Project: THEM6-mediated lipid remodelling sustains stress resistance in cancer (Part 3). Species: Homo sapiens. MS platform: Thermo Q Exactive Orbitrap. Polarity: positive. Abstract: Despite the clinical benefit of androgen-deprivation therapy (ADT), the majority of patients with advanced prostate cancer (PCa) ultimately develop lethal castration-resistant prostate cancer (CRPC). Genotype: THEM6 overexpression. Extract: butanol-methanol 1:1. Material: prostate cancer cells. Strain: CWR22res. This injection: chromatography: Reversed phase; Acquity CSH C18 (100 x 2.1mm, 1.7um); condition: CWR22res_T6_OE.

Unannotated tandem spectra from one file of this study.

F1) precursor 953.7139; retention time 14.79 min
strong (>30%): 855.7359
medium (5-30%): 137.9158 301.1550 662.8220 715.8824 785.4066

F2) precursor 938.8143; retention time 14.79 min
strong (>30%): 80.0493 364.7461 568.6138
medium (5-30%): 114.9550 115.1012 118.9313 175.0539 244.7463

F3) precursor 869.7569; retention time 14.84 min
strong (>30%): 869.7545
medium (5-30%): 119.0509 192.0587 250.8276 292.1151 450.6838 473.6576 605.1644 664.7564

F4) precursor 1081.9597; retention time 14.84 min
strong (>30%): 184.0726
medium (5-30%): 81.4720 91.2950 96.1445 128.3394 156.5122 182.4244 269.1673 381.5973

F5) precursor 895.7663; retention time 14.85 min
strong (>30%): 895.7712
medium (5-30%): 276.7814 327.8960 719.7316 789.9746

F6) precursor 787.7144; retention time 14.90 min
strong (>30%): 55.6893 65.3916 72.7406 80.5239 91.2946 103.8010 253.7843 444.5420

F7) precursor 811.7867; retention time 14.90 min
strong (>30%): 57.0700 63.9453 71.0856 78.9068 233.9013 503.9283 538.5187 565.5453 566.5420 612.7775

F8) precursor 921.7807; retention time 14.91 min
strong (>30%): 249.1568 921.7783
medium (5-30%): 217.1442 379.4578 615.8364 711.0563

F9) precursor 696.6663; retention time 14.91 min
strong (>30%): 70.0711 236.1443 442.1596 679.5014

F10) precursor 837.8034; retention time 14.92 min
strong (>30%): 204.8730 297.0310 591.3083 640.6542

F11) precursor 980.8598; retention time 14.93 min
strong (>30%): 68.9282 114.0136 116.9570 218.9026 226.1529 266.1159 279.1404 425.9621 571.8887 584.5709 672.7172

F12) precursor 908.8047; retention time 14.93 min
strong (>30%): 623.5013
medium (5-30%): 81.0695 135.1150 151.0776 210.9097 253.0164 268.2993 364.2338 371.9772 480.4252 615.6403 651.5290

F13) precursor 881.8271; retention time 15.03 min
strong (>30%): 553.5069 554.5115 578.5200 579.5225 580.5270 581.5359 582.5421 606.5499 607.5515 608.5569
medium (5-30%): 144.8787 240.1793 281.6916 283.2288 366.1393 542.2742 601.3441 631.7559

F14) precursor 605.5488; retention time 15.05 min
strong (>30%): 293.2166 325.2128 496.5619 553.1809 605.5413
medium (5-30%): 93.1035

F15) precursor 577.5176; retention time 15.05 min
strong (>30%): 83.0853 128.0233 286.2535 295.7182 308.2623 361.7707 567.9612 577.5138

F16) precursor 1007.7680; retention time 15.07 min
strong (>30%): 909.7906
medium (5-30%): 116.1335 140.9638 199.2203 290.1387 491.1217 676.4614

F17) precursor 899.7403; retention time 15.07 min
strong (>30%): 77.9189 150.0806 281.8974 457.9129 541.4379 703.1809 894.5853

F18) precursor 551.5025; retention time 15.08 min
strong (>30%): 53.0566 109.0527 214.9336 427.3036

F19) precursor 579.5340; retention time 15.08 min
strong (>30%): 103.0253 119.9204 122.9592 215.0999 339.2559 367.0265 579.5312

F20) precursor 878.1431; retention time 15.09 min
strong (>30%): 577.5168 579.5323 605.5479
medium (5-30%): 239.2362 265.2516 551.5002
weak (<5%): 71.0854 81.0696 83.0856 95.0852 97.1006 109.1009 111.1164 267.2677 313.2731

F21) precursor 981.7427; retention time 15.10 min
strong (>30%): 883.7679
medium (5-30%): 441.0250 466.0399 493.3772 816.1423

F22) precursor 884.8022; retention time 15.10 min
strong (>30%): 313.2741 599.4998
medium (5-30%): 81.0703 176.1273 289.2578 578.5206 600.5095 627.5363 628.5361 832.3053

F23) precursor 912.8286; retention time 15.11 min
strong (>30%): 71.0853 85.1007 178.8014 194.2383 248.7869 294.0491 565.5545 889.3691

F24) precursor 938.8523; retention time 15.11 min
strong (>30%): 71.0854 85.1007 97.0299 116.9112 120.1232 123.8779 125.9649 155.1701 224.9537 255.2641 380.3199 474.1492 591.5657 639.5618 927.8937

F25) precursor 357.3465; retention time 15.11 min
strong (>30%): 357.3455
medium (5-30%): 50.9741 84.0808 111.0902 114.0911 142.0158 288.9009 294.1103 330.1639 339.3367 346.8528

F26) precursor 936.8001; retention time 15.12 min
strong (>30%): 936.8071
medium (5-30%): 75.9457 117.8412 164.8218 175.0145 189.1982 194.0942 358.0890 408.8568 465.4201 528.8014 651.5290 688.7070 765.5273 882.3313

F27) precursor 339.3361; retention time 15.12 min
strong (>30%): 142.9476 339.3355
medium (5-30%): 58.0103 76.9950 84.0808 104.9490 150.1811 184.0227 186.2052

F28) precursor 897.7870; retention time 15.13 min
strong (>30%): 897.7813
medium (5-30%): 502.9844 546.6561 608.3007 625.2403

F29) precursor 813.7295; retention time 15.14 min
strong (>30%): 813.7220
medium (5-30%): 84.0369 104.1004 223.2135 233.8929 302.7845 488.3214 636.3849

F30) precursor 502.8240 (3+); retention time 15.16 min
strong (>30%): 386.8336 404.8450
medium (5-30%): 112.7415 131.4500 161.8521 195.2585 328.8214 329.7677 391.1339 523.6484 852.7405 1044.7976

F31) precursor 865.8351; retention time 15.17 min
strong (>30%): 138.8212 196.9601 515.8825 565.5485 566.5443 591.5547 592.5574
medium (5-30%): 110.1124 131.0396

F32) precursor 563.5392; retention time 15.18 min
strong (>30%): 57.0699 120.9703 123.9746 563.5354

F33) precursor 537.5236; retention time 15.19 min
strong (>30%): 57.0699 68.0999 71.0855 85.1008 157.0452 232.9889 499.0707 537.5203
medium (5-30%): 57.0335 89.8859 97.9010

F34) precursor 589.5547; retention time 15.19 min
strong (>30%): 58.5075 62.2514 68.3403 70.2519 73.2429 91.2929 111.1163 143.3315 241.6995 538.9448

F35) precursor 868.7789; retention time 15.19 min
strong (>30%): 868.7778
medium (5-30%): 95.0864 383.6969 415.9340 553.5081 566.5192 567.5236 580.5356 581.5357 594.5488 595.5522 701.3585 863.0541
weak (<5%): 414.2529 593.5497

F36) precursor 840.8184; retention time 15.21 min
strong (>30%): 71.0853 82.9027 86.1039 169.0309 234.0084 239.2526 271.8634 329.1772 338.1180 361.6828 565.5406 566.5464 567.5483

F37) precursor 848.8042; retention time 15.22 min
strong (>30%): 577.5139 591.5318
medium (5-30%): 96.0584 245.7955 563.5045 762.1338 777.1142

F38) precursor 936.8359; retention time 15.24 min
strong (>30%): 96.8952 231.9909 265.1926 633.1282 651.5268 724.5402
medium (5-30%): 100.0999

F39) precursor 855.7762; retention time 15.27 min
strong (>30%): 855.7805
medium (5-30%): 81.9363 108.1231 278.0875 639.0875

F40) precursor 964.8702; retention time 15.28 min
strong (>30%): 111.8838 149.9460 209.9021 272.8994 419.8493 619.5936 929.8942

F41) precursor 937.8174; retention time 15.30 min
strong (>30%): 937.8194
medium (5-30%): 260.9807 410.3440 501.2636 538.2104 567.7748

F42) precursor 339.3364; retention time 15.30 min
strong (>30%): 142.9476 339.3355
medium (5-30%): 84.0804 120.0224
weak (<5%): 60.0838 74.9123

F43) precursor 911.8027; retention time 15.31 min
strong (>30%): 911.7993
medium (5-30%): 175.1166 627.5290 648.7754

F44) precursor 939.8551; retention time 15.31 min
strong (>30%): 71.0855 71.9134 85.1011 127.1274 226.1151 312.9302 429.8214 594.5891

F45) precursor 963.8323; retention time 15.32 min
strong (>30%): 963.8353
medium (5-30%): 262.8802 357.1419 532.3926

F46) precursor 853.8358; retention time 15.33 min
strong (>30%): 91.9111 95.9024 167.2126 185.1000 207.1608 341.3712 580.5504

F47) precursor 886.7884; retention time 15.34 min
strong (>30%): 886.7831
medium (5-30%): 84.0105 313.2723 601.5191

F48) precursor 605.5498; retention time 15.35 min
strong (>30%): 108.9276 124.0467 160.0996 224.9668 311.0497 425.2916

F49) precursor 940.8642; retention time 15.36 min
strong (>30%): 149.0778 187.1542 202.1521 244.1116 253.9082 387.7509 474.3323 506.5841

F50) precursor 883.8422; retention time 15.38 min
strong (>30%): 580.5408 581.5413 582.5417 609.5727 610.5765
medium (5-30%): 338.8073 370.6817 548.5626 608.5662

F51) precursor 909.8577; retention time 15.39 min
strong (>30%): 606.5505 607.5551 608.5619 609.5679 610.5746
medium (5-30%): 113.0832 264.1908

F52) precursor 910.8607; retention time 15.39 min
strong (>30%): 68.9428 100.0922 186.1767 477.2695 607.5460 608.5605 678.6336 737.4491

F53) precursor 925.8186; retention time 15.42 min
strong (>30%): 247.1120 315.9589 482.4946 925.8062
medium (5-30%): 121.9598 172.8788 424.2993

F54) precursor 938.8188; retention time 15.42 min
strong (>30%): 938.8228
medium (5-30%): 122.1538 321.3512 472.3668 588.3036 702.0579 718.0875

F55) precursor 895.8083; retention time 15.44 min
strong (>30%): 594.5541 608.5693 895.8044
medium (5-30%): 72.9204 179.1773 523.1950 566.5137 579.5364 580.5359 588.9902 593.5450 607.5630 622.5803 701.5157 837.4334 843.7664

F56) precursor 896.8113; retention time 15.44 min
strong (>30%): 896.8088
medium (5-30%): 174.8066 256.8043 266.8702 332.2407 594.5516 595.5491

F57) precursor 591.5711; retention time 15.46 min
strong (>30%): 57.0702 71.0856 86.0087 94.8914 156.0763 216.7507 556.9691

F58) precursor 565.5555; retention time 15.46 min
strong (>30%): 57.0336 57.0700 71.0855 85.1009 173.0271 175.2143 248.0213 565.5470

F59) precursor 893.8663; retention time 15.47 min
strong (>30%): 71.0856 85.1011 97.1008 513.3833 593.5781 594.5738 601.0143 619.5881 654.7552

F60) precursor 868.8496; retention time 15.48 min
strong (>30%): 71.0855 85.1011 103.9930 159.9683 194.9721 310.2701 474.4499 569.5666 593.5740 594.5784 595.5815
medium (5-30%): 91.0840 105.0237

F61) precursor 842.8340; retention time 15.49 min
strong (>30%): 85.1011 150.8387 233.8870 240.9207 358.2180 421.2975 567.5560 568.5599 569.5714 680.4282 781.9886

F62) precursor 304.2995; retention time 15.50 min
strong (>30%): 111.1164 304.2988
medium (5-30%): 164.9293 199.1685
weak (<5%): 75.9769 76.9559 168.2025

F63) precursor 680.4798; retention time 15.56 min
strong (>30%): 551.3245 607.3897 663.4474
medium (5-30%): 159.8341 161.9069 172.0092 418.2311 436.8543 448.3590 589.8769

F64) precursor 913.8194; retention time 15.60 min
strong (>30%): 913.8270
medium (5-30%): 549.2997 588.7621 674.9611

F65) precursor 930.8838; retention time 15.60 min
strong (>30%): 90.0571 93.0929 103.8796 103.9170 128.9233 141.8814 354.0383 358.8561 371.2834

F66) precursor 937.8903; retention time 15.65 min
strong (>30%): 83.9136 91.0637 95.1053 165.1763 193.0655 375.0581 409.0575 604.4628 610.7277 749.4836 781.4316 849.5142

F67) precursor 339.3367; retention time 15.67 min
strong (>30%): 142.9475 339.3352
medium (5-30%): 84.0803 127.9472 145.9698 265.2961 335.8542
weak (<5%): 79.9962 92.8695 120.1449

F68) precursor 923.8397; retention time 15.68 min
strong (>30%): 923.8359
medium (5-30%): 72.8917 112.8484 248.9016 421.3799

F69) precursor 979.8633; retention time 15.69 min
strong (>30%): 162.0829 463.9192 469.3446 625.6345 625.7600 640.9929 762.6864 856.7372 979.8507

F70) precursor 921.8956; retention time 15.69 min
strong (>30%): 71.0854 113.0843 409.9281 514.8422 647.6260 648.6254 796.0131

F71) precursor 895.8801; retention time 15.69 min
strong (>30%): 71.0856 85.1012 97.1012 176.8789 179.1312 223.8127 293.7692 409.3531 457.3076 496.7548 567.4139 620.6013 621.6038 622.6057 666.3808 771.6603

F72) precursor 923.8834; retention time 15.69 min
strong (>30%): 307.9077 358.2304 622.5777 633.0630 649.6047 650.6174 758.6038

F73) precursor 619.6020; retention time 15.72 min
strong (>30%): 51.8979 204.8261 311.3712 541.2173 619.5948

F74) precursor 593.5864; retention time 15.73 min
strong (>30%): 55.0411 58.9090 71.0853 109.9015 563.5118 593.5841
